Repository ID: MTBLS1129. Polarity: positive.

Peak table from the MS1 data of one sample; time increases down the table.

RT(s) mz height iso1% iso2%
20 595.082 1.2e4 - -
20 647.097 1.2e4 - -
20 411.016 9.3e3 - -
20 579.107 9.2e3 - -
20 556.950 9.1e3 - -
20 471.135 8.4e3 - -
20 178.058 8.4e3 - -
20 611.057 8.3e3 - -
20 698.941 7.3e3 - -
20 436.948 6.7e3 - -
20 614.981 6.4e3 - -
20 426.827 2.6e4 119 -
20 562.804 2.4e4 - -
20 387.009 2.3e4 - -
20 446.893 2.3e4 - -
20 614.818 2.2e4 - -
20 378.904 2.0e4 - -
20 290.850 2.0e4 - -
20 530.854 1.9e4 - -
20 200.042 1.9e4 - -
20 510.789 1.6e4 - -
20 480.840 1.5e4 - -
20 698.779 1.4e4 - -
20 226.952 1.4e4 - -
20 682.806 1.4e4 - -
20 496.813 1.3e4 - -
20 646.930 1.3e4 - -
20 336.845 1.2e4 - -
20 526.928 1.2e4 - -
20 158.965 1.1e4 - -
20 124.922 1.1e4 - -
20 106.950 8.8e3 - -
20 580.943 8.7e3 - -
20 376.975 8.5e3 - -
20 351.992 8.2e3 - -
20 590.973 7.8e3 - -
20 319.021 6.0e3 - -
20 512.951 6.0e3 - -
20 730.889 5.4e3 - -
20 571.932 4.9e3 - -
20 355.061 4.8e3 - -
20 197.101 1.1e4 - -
20 402.983 9.2e3 - -
20 179.091 7.8e3 - -
21 239.921 2.5e4 - -
21 213.077 2.1e4 - -
21 203.933 1.2e4 - -
21 212.853 6.0e3 - -
21 364.908 2.6e4 11 30
21 196.878 1.0e4 - -
21 180.905 6.9e3 - -
21 392.956 5.0e3 - -
21 222.031 2.6e4 - -
21 185.961 2.3e4 - -
21 206.054 1.6e4 - -
21 280.095 1.6e4 - -
21 169.058 1.1e4 - -
21 151.048 9.4e3 - -
21 463.984 8.6e3 - -
21 642.934 8.5e3 - -
21 152.032 7.9e3 - -
21 626.957 7.2e3 - -
21 157.109 6.1e3 - -
21 332.203 6.0e3 - -
21 452.920 5.8e3 - -
21 374.101 5.7e3 - -
21 192.026 5.6e3 - -
21 334.955 5.4e3 - -
21 369.031 4.8e3 - -
22 137.071 2.3e4 - -
22 198.086 2.3e4 - -
22 320.979 2.1e4 - -
22 479.961 2.1e4 - -
22 495.934 1.8e4 13 28
22 430.018 1.7e4 - -
22 147.077 1.6e4 - -
22 467.977 1.6e4 - -
22 304.163 1.4e4 - -
22 291.131 1.4e4 - -
22 346.212 1.3e4 - -
22 305.004 1.3e4 - -
22 445.994 1.3e4 - -
22 483.950 1.0e4 - -
22 336.951 9.8e3 - -
22 451.998 9.5e3 - -
22 457.975 8.5e3 - -
22 331.200 7.9e3 - -
22 272.065 7.8e3 - -
22 414.004 7.7e3 - -
22 630.948 7.6e3 - -
22 533.262 6.5e3 - -
22 473.315 5.9e3 - -
22 305.919 5.6e3 - -
22 544.351 5.3e3 - -
22 489.119 2.8e4 15 -
22 84.044 2.6e4 - -
22 417.249 2.1e4 27 -
22 511.101 1.5e4 35 -
22 276.157 1.5e4 - -
22 315.204 9.9e3 17 -
22 892.302 7.8e3 37 -
22 102.055 7.7e3 - -
22 908.274 6.3e3 29 -
22 300.063 5.8e3 - -
22 504.184 5.7e3 - -
22 204.998 5.5e3 - -
22 614.979 5.5e3 - -
22 126.022 2.4e4 - -
22 284.081 1.4e4 - -
22 344.088 1.4e4 - -
22 324.050 6.7e3 - -
22 253.011 6.2e3 - -
22 730.245 2.5e4 21 7
22 746.220 1.7e4 23 12
22 171.150 1.2e4 - -
22 129.065 8.3e3 - -
22 114.066 7.4e3 - -
22 235.093 5.9e3 - -
22 520.279 4.9e3 - -
22 933.327 4.7e3 41 -
23 90.055 2.1e4 - -
23 138.055 9.5e3 - -
23 434.239 7.3e3 - -
23 332.098 7.1e3 - -
23 661.322 6.5e3 - -
23 487.034 6.2e3 - -
23 689.220 1.9e4 26 -
23 276.120 1.8e4 - -
23 134.118 1.5e4 - -
23 705.191 1.4e4 24 -
23 369.252 1.3e4 20 -
23 298.055 1.2e4 - -
23 504.287 8.3e3 - -
23 422.111 7.5e3 - -
23 406.134 6.5e3 - -
23 388.224 6.4e3 - -
23 295.997 5.5e3 - -
23 491.260 5.1e3 - -
23 186.108 2.1e4 - -
23 546.306 1.6e4 - -
23 263.018 1.3e4 - -
23 231.098 1.2e4 - -
23 259.094 1.2e4 - -
23 244.168 1.2e4 - -
23 716.404 8.5e3 - -
23 249.110 8.5e3 - -
23 474.275 8.4e3 - -
23 201.090 7.6e3 - -
23 273.653 7.6e3 - -
23 548.304 7.1e3 - -
23 851.271 7.1e3 33 -
23 268.053 5.4e3 - -
23 431.258 5.4e3 - -
23 657.240 5.3e3 - -
23 590.286 5.3e3 - -
23 436.088 5.1e3 - -
24 360.228 2.7e4 - -
24 361.186 2.6e4 17 -
24 363.190 2.4e4 - -
24 547.293 2.1e4 - -
24 483.299 1.9e4 - -
24 317.221 1.9e4 - -
24 229.121 1.7e4 - -
24 348.072 1.7e4 - -
24 416.252 1.4e4 - -
24 272.173 1.3e4 - -
24 112.050 1.2e4 - -
24 346.043 1.2e4 - -
24 627.388 1.1e4 38 -
24 135.030 1.1e4 - -
24 305.148 1.1e4 - -
24 616.350 9.5e3 44 -
24 324.059 8.8e3 - -
24 527.286 8.7e3 - -
24 402.243 8.7e3 - -
24 358.704 8.1e3 - -
24 362.020 7.9e3 - -
24 428.290 7.9e3 - -
24 487.161 7.2e3 - -
24 260.199 7.1e3 - -
24 484.292 6.9e3 - -
24 333.144 6.6e3 - -
24 545.312 6.3e3 - -
24 390.238 6.2e3 - -
24 347.228 6.1e3 - -
24 187.111 5.8e3 - -
24 286.155 5.6e3 - -
24 315.063 5.3e3 - -
24 471.186 5.0e3 - -
24 514.306 4.8e3 - -
24 269.163 4.8e3 - -
24 334.126 4.8e3 - -
24 158.028 2.7e4 - -
24 176.038 2.0e4 - -
24 327.071 1.6e4 - -
24 189.126 8.7e3 - -
24 192.160 8.6e3 - -
24 194.050 8.0e3 - -
24 172.134 6.8e3 - -
24 429.740 6.3e3 - -
24 501.306 5.2e3 - -
24 405.212 1.0e4 - -
25 204.380 1.9e4 - -
25 145.050 1.2e4 - -
25 204.997 1.0e4 - -
26 203.053 2.0e4 - -
26 136.932 1.2e4 - -
26 261.061 5.0e3 - -
26 147.113 6.0e3 - -
27 218.983 6.0e3 - -
28 195.969 1.5e4 - -
28 646.040 7.1e3 20 -
29 646.046 7.3e3 19 8
29 223.008 5.5e3 - -
29 123.040 5.5e3 - -
30 156.043 4.8e3 - -
30 141.001 5.2e3 - -
31 159.969 9.2e3 - -
31 159.027 6.3e3 - -
31 141.003 1.5e4 - -
31 88.023 1.0e4 - -
31 280.099 9.7e3 - -
31 77.039 9.6e3 - -
31 184.076 8.3e3 - -
31 151.036 7.4e3 - -
32 190.013 2.1e4 - -
32 202.038 1.3e4 - -
32 277.103 1.2e4 - -
32 135.030 8.9e3 - -
32 160.134 6.5e3 - -
32 189.124 1.1e4 11 -
32 429.257 1.1e4 16 -
32 260.199 6.3e3 - -
32 211.105 5.8e3 - -
32 360.225 5.7e3 - -
32 279.092 5.4e3 - -
32 386.240 5.1e3 - -
32 196.986 4.8e3 - -
33 361.182 2.2e4 14 -
33 112.051 2.0e4 - -
33 327.067 1.8e4 12 -
33 113.036 1.7e4 - -
33 348.069 1.4e4 11 -
33 186.113 1.1e4 - -
33 362.010 6.2e3 - -
33 358.700 5.6e3 - -
33 317.217 5.3e3 - -
33 237.030 1.5e4 - -
33 324.059 1.2e4 - -
33 346.038 8.1e3 - -
33 192.159 5.8e3 - -
33 113.964 2.0e4 8 4
33 170.012 1.6e4 - -
33 201.007 1.1e4 - -
33 226.961 1.0e4 - -
33 110.976 9.8e3 - -
33 236.070 9.1e3 - -
33 139.018 8.8e3 - -
33 136.025 7.9e3 - -
33 309.049 7.3e3 - -
34 346.997 1.3e4 - -
34 110.012 1.2e4 - -
34 290.135 6.8e3 18 -
34 297.014 5.7e3 - -
34 393.001 5.3e3 - -
34 158.506 5.0e3 - -
34 204.380 1.7e4 - -
34 145.049 1.1e4 - -
34 302.970 7.8e3 14 -
34 271.687 6.8e3 - -
34 167.510 5.3e3 - -
34 418.265 7.5e3 24 -
34 96.045 6.2e3 - -
34 285.978 5.1e3 - -
35 265.023 1.5e4 - -
35 337.057 7.9e3 14 -
35 324.044 2.4e4 12 6
35 308.091 2.0e4 12 6
36 160.030 1.0e4 - -
36 311.030 8.7e3 14 -
36 300.007 5.1e3 - -
36 120.019 4.9e3 - -
36 110.035 2.0e4 - -
36 205.021 1.8e4 20 -
36 193.003 1.8e4 - -
36 357.036 1.7e4 - -
36 237.989 1.5e4 - -
36 295.063 1.2e4 - -
36 409.002 1.2e4 - -
36 374.028 1.1e4 - -
36 236.973 8.5e3 - -
36 117.520 8.2e3 - -
36 156.020 5.9e3 - -
36 272.967 1.2e4 - -
38 104.108 1.4e4 - -
38 229.155 1.1e4 - -
40 282.119 1.1e4 13 -
40 279.096 5.3e3 - -
40 405.208 1.0e4 17 -
40 568.185 6.0e3 - -
41 130.050 1.6e4 - -
41 236.992 1.5e4 - -
41 227.035 5.5e3 - -
41 136.062 7.8e3 - -
41 273.041 6.5e3 - -
42 241.156 1.1e4 - -
43 279.092 5.5e3 27 -
44 128.951 1.4e4 - -
44 227.066 5.0e3 - -
45 248.149 2.5e4 - -
45 141.959 2.0e4 - -
46 220.023 6.9e3 - -
46 255.945 6.7e3 - -
47 203.034 1.4e4 - -
47 257.979 8.4e3 - -
48 187.056 9.4e3 - -
48 118.123 6.9e3 - -
49 181.026 8.2e3 - -
49 205.118 6.4e3 - -
49 171.535 1.1e4 - -
49 346.019 5.5e3 - -
50 113.035 1.9e4 - -
50 313.051 9.6e3 25 19
50 347.038 5.4e3 - -
50 162.530 6.1e3 - -
51 364.062 5.1e3 - -
51 251.084 4.9e3 - -
51 464.096 1.3e4 19 -
52 121.064 9.8e3 7 -
52 401.102 2.1e4 18 -
52 204.063 1.9e4 - -
52 283.024 1.3e4 - -
52 317.998 1.1e4 13 -
52 260.199 8.1e3 - -
52 254.112 6.8e3 - -
52 250.054 6.4e3 - -
52 118.066 1.1e4 - -
52 349.985 6.5e3 - -
53 220.026 9.3e3 - -
53 134.117 7.1e3 - -
54 137.046 1.4e4 - -
54 351.122 4.9e3 - -
55 322.076 1.3e4 16 -
55 86.097 2.4e4 6 -
55 344.058 1.0e4 20 -
55 360.025 9.3e3 12 -
55 275.090 6.0e3 - -
55 304.066 4.7e3 - -
56 347.149 5.5e3 - -
56 301.144 5.2e3 - -
56 300.008 5.1e3 19 -
56 279.092 6.7e3 - -
57 220.023 7.5e3 - -
57 255.945 6.2e3 - -
58 236.073 1.3e4 - -
58 219.135 9.2e3 - -
59 260.199 9.7e3 - -
60 229.118 9.5e3 12 -
60 200.077 9.4e3 - -
60 275.090 1.3e4 - -
60 454.216 6.3e3 - -
60 232.029 5.8e3 - -
60 317.116 5.6e3 - -
60 385.094 5.5e3 - -
60 265.113 5.2e3 28 -
60 319.155 2.2e4 - -
60 470.185 1.9e4 16 -
60 399.111 1.4e4 14 -
60 360.181 9.7e3 17 -
60 364.139 8.6e3 14 -
60 300.008 7.8e3 - -
60 327.054 7.0e3 - -
60 488.194 5.8e3 22 -
60 331.172 5.7e3 - -
60 462.198 5.0e3 29 -
60 516.187 4.9e3 20 -
60 416.261 4.8e3 32 30
61 234.065 1.2e4 - -
61 318.017 4.8e3 - -
61 292.083 5.2e3 - -
61 241.981 2.8e4 - -
61 198.942 1.5e4 - -
61 77.039 1.4e4 - -
61 91.055 7.1e3 - -
61 280.097 6.7e3 - -
62 359.042 5.7e3 - -
62 613.158 1.4e4 24 14
63 651.105 4.8e3 - -
63 345.030 8.3e3 25 -
63 326.057 1.9e4 28 -
63 484.116 4.7e3 - -
64 264.144 6.4e3 - -
65 241.156 4.7e3 - -
67 236.070 1.7e4 - -
69 271.154 1.6e4 26 -
69 159.969 1.5e4 - -
69 311.124 9.7e3 17 -
70 130.967 9.9e3 - -
71 485.196 9.2e3 20 -
71 158.961 4.9e3 - -
